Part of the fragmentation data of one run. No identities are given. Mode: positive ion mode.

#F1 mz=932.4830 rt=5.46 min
129.0990:49 459.2346:62 474.7283:87 819.4087:115 932.4855:999

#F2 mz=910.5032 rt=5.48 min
70.0602:76 86.0920:168 169.1320:587 170.1371:70 197.1295:97 229.1542:999 230.1551:97 259.1057:53 316.1290:224 345.1550:77 373.1513:499 374.1544:107 425.2737:87 458.2411:383 459.2403:91 486.2377:418 487.2400:135 583.2899:78 654.3671:40 682.3474:56

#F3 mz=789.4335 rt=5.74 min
70.0590:161 86.0920:189 169.1313:268 183.1477:117 197.1281:79 211.1437:70 229.1540:999 230.1558:81 231.1132:42 244.0926:49 259.1071:147 288.1348:114 316.1298:310 317.1348:68 326.1729:260 327.1307:86 327.1740:53 328.1284:53 343.2044:77 345.1529:115 373.1509:370 374.1558:94 407.2636:48 454.2313:139 455.2319:41 458.2397:149 459.2443:64 486.2350:169 537.2672:219 538.2694:75 555.2813:110 650.3444:65 668.3629:85 751.3999:54

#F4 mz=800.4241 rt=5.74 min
70.0598:191 86.0916:157 169.1333:215 209.0763:43 229.1546:999 230.1599:128 231.1123:41 259.1057:118 288.1351:79 294.1774:43 316.1298:263 317.1274:73 326.1743:102 328.1286:50 342.2352:45 345.1480:51 373.1532:268 374.1575:59 441.2278:44 458.2420:84 459.2533:77 480.2227:103 486.2279:82 522.2921:59 537.2696:121 555.2729:58 593.3282:69 733.3966:45

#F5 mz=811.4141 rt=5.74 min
70.0595:163 86.0925:95 169.1305:80 229.1532:999 230.1546:73 259.1092:95 288.1383:69 374.1498:85 451.7241:104 468.2265:67 480.2111:68 487.2463:260 487.7488:187 523.2369:365 523.7426:274 524.2436:108 531.7405:108 532.2571:66 565.7888:104 587.2635:124 587.7704:153 593.3274:66 615.7911:62 616.2992:86 623.7965:125 624.2935:108 628.7847:111 637.7902:154 638.2928:71 638.8008:107 680.3361:162 694.3273:82 754.8766:94 808.4013:140 808.9086:78 811.4150:266

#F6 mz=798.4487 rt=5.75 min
70.0588:137 74.0543:43 86.0795:41 86.0926:70 123.0375:47 169.1323:190 183.1476:48 197.1251:77 229.1546:999 230.1557:215 231.1121:46 243.1087:47 259.1118:70 316.1281:136 326.1706:85 345.1583:69 373.1504:252 374.1559:60 454.2231:63 458.2430:105 480.2161:100 481.2244:44 486.2332:144 487.2387:43 508.2216:55 555.2788:67 593.3364:64 650.3400:44 676.3525:50 677.3464:42

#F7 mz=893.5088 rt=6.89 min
70.0598:67 86.0912:377 143.1137:52 171.1086:54 199.1799:66 211.0936:49 215.1360:55 228.1339:79 229.1536:999 230.1564:49 243.1360:61 259.1057:45 284.1964:97 315.1639:64 327.1671:61 357.1403:45 357.1754:108 397.1793:82 398.2403:55 414.2463:53 437.1983:82 456.1988:46 470.2595:83 485.2787:58 486.2700:59 499.2859:64 510.2625:55 527.2783:85 544.2943:68 595.3500:54 600.3230:52 640.3626:115 683.4409:49 711.4285:50 712.4487:45 753.4496:46

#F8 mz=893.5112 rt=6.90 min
70.0595:67 86.0921:244 143.1156:55 171.1099:87 200.1348:47 202.0810:50 228.1373:51 229.1541:999 230.1558:111 243.1342:77 284.1974:55 285.1523:44 287.1746:44 315.1650:63 327.1690:40 357.1775:84 400.2487:61 437.1952:41 470.2643:59 481.2758:41 485.2733:67 499.2885:56 527.2889:48 578.7982:56 623.3370:78 640.3654:47 641.3761:41 785.4128:57

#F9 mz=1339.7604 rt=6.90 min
228.1346:43 229.1539:999 230.1574:253 342.2374:124 357.1792:104 456.2843:70 470.2634:106 499.2896:61 585.3290:78 640.3699:120 641.3663:50 698.4144:100 711.4348:45 753.4437:42 785.4186:86 898.5016:80 899.5045:48 925.5209:41 934.5199:40 981.6249:48 1225.1825:95 1225.6884:56 1226.1930:43

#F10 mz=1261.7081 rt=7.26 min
212.1037:64 214.1181:109 229.1545:999 230.1554:127 282.1753:61 328.1571:139 342.2357:107 357.1785:92 396.2336:130 425.2267:52 468.2461:73 496.2517:279 510.2713:67 592.3077:128 609.3355:693 610.3394:350 623.3417:67 640.3815:63 819.4819:64 906.4953:57

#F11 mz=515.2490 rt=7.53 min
86.0913:104 104.1021:320 123.0351:93 124.9947:51 181.0859:42 184.0710:999 253.1057:44

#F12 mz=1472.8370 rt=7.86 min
283.1400:52 328.1628:196 329.1639:56 396.2251:89 404.2468:58 467.2557:47 496.2525:297 497.2502:64 581.3444:81 592.3120:159 609.3361:999 610.3383:346 611.3395:136 770.9383:88 771.4431:87 819.4743:85 834.9933:41 906.4958:58 907.5089:81 1167.6980:43

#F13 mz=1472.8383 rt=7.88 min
186.1169:45 214.1165:120 328.1649:172 329.1664:83 396.2222:117 468.2631:46 496.2545:205 497.2484:86 581.3449:129 582.3520:65 592.3091:138 598.3556:61 609.3372:999 610.3371:354 611.3391:137 770.9403:125 771.4384:72 819.4722:82 820.4726:75 834.9902:42 906.5073:117 907.5167:44 945.0021:48 945.5204:42

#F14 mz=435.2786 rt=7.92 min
95.0798:40 266.2844:999 267.2895:101 284.2928:238

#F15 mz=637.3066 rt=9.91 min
147.1148:218 227.0457:47 239.0445:72 295.1081:51 337.0245:678 338.0286:106 393.0890:709 394.0884:155 469.1194:131 470.1231:44 525.1820:462 526.1855:174 581.2437:999 582.2479:376 583.2523:77 637.3074:174

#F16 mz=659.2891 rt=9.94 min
121.0557:62 123.0365:80 137.0557:104 139.0350:53 181.0877:62 183.0620:83 193.0809:87 197.0757:54 209.0817:107 237.1115:59 267.1169:73 279.1260:69 281.1369:55 297.1311:55 313.1597:57 341.1482:81 659.2862:999

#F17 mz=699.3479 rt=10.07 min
86.0937:46 123.0385:101 137.0536:70 179.0679:85 181.0833:163 184.0721:999 193.0791:63 195.1024:72 221.1105:48 223.0942:96 251.1243:55 253.1027:43 255.1199:82 267.1171:51 295.1541:65 309.1254:68 309.1670:46 339.1353:43 395.1642:53 400.1994:46 539.3226:49

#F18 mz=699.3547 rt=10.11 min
69.0657:43 86.0926:42 97.0615:41 123.0388:132 123.0803:41 137.0563:92 165.0489:41 184.0715:999 195.0991:96 197.0785:65 198.0755:43 209.0763:88 221.1176:41 223.0994:43 237.1102:75 251.0893:55 251.1265:53 255.1183:141 277.1758:42 307.1554:42 309.1323:46 311.1427:40 325.1570:41 337.1668:54 353.1511:51 367.1774:40

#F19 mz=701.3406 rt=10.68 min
95.0837:59 97.0590:48 123.0397:198 123.0767:51 137.0548:116 179.1042:55 181.0844:120 183.0607:61 184.0714:999 193.0808:80 195.0976:56 197.0722:48 209.0785:90 210.0807:47 221.1178:45 229.0337:48 237.1115:69 238.1120:47 254.1099:49 267.1206:96 281.1384:49 283.1139:47 293.1391:46 295.1186:55 307.1888:48 309.1298:72 329.1598:51 339.1719:48 339.2880:59 343.1801:46 349.2062:46 371.1665:54 385.1871:63 699.5076:67

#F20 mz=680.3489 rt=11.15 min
123.0403:40 215.1413:53 223.0492:93 271.2071:52 279.1164:184 335.1813:59 453.1263:103 509.1862:252 510.1918:56 565.2454:58 621.3071:69 643.2936:999 644.3002:176

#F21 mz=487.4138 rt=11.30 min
95.0444:31 123.0390:51 137.0517:32 137.0931:50 165.0869:38 179.1024:32 181.0828:70 191.1091:31 222.1262:32 223.0936:50 485.3975:176 487.4124:999

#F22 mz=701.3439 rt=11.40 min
121.0583:61 123.0393:368 137.0534:229 138.0615:79 165.0884:75 181.0818:139 184.0726:999 185.0742:72 193.0829:79 194.0845:62 195.0970:104 196.0999:62 197.0773:150 209.0749:119 211.0906:72 223.0927:81 237.1116:81 251.0932:71 251.1245:80 253.1082:64 255.1192:134 263.1237:79 267.1219:82 269.1413:83 295.1524:63 325.1617:124 327.1408:99 337.1699:75 339.1407:74 339.1761:71 341.1591:99 343.1707:77 361.2724:62 385.1905:95 397.1926:67 699.5551:130

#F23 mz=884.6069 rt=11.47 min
123.0383:198 137.0543:99 177.0899:62 178.0894:46 181.0848:82 183.0607:57 184.0705:169 193.0824:98 195.0953:51 209.0770:98 221.1134:55 223.1087:52 235.1245:48 237.1119:84 251.1269:48 253.1023:57 255.1170:82 267.1231:91 279.1182:47 281.1398:55 291.1606:59 295.1497:57 307.1519:79 353.1375:45 369.1831:45 407.2290:47 427.2225:55 499.2622:55 884.6095:999

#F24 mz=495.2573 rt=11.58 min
69.0645:199 95.0819:144 99.0401:112 107.0819:133 109.0968:113 111.1119:107 121.0590:388 123.0385:999 123.0764:139 123.1141:146 137.0558:344 139.0711:107 163.0712:133 165.0496:154 177.0878:170 179.1051:136 181.0833:214 183.0628:149 191.1031:107 193.0798:220 197.0783:143 207.1005:138 209.0777:199 223.0939:126 235.1269:177 237.1101:241 239.0951:108 249.1086:110 251.1261:121 253.1059:113 265.1393:111 267.1239:115 279.1183:147 293.1359:118 307.1549:108 309.1704:165

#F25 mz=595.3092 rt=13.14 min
121.0588:320 123.0391:999 137.0539:410 138.0627:116 163.0704:224 165.0503:121 177.0871:116 179.0668:158 179.1023:167 181.0819:482 183.0598:134 193.0824:270 195.0982:214 197.0767:160 205.0820:116 209.0772:252 223.0937:264 235.1298:150 237.1072:282 251.1253:178 253.1039:115 255.1217:177 265.1049:113 267.1213:184 277.1376:112 279.1221:218 291.1218:116 291.1593:125 293.1338:179 293.1742:146 295.1167:159 295.1521:227 307.1516:124 323.1487:229 325.1622:125 337.1624:136

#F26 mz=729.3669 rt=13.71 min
123.0378:151 137.0534:83 181.0843:40 193.0837:46 197.0772:49 237.1095:59 685.4368:999 686.4407:513 687.4420:160

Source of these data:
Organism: Homo sapiens
Acquired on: maXis
Material: sputum
Method: Bruker maXis Impact II, C18 reversed-phase LC-MS/MS
Clinical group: cystic fibrosis
Extract: ethyl acetate and methanol
Study: Longitudinal CF Sputum Samples
Keywords: Cystic Fibrosis
MassIVE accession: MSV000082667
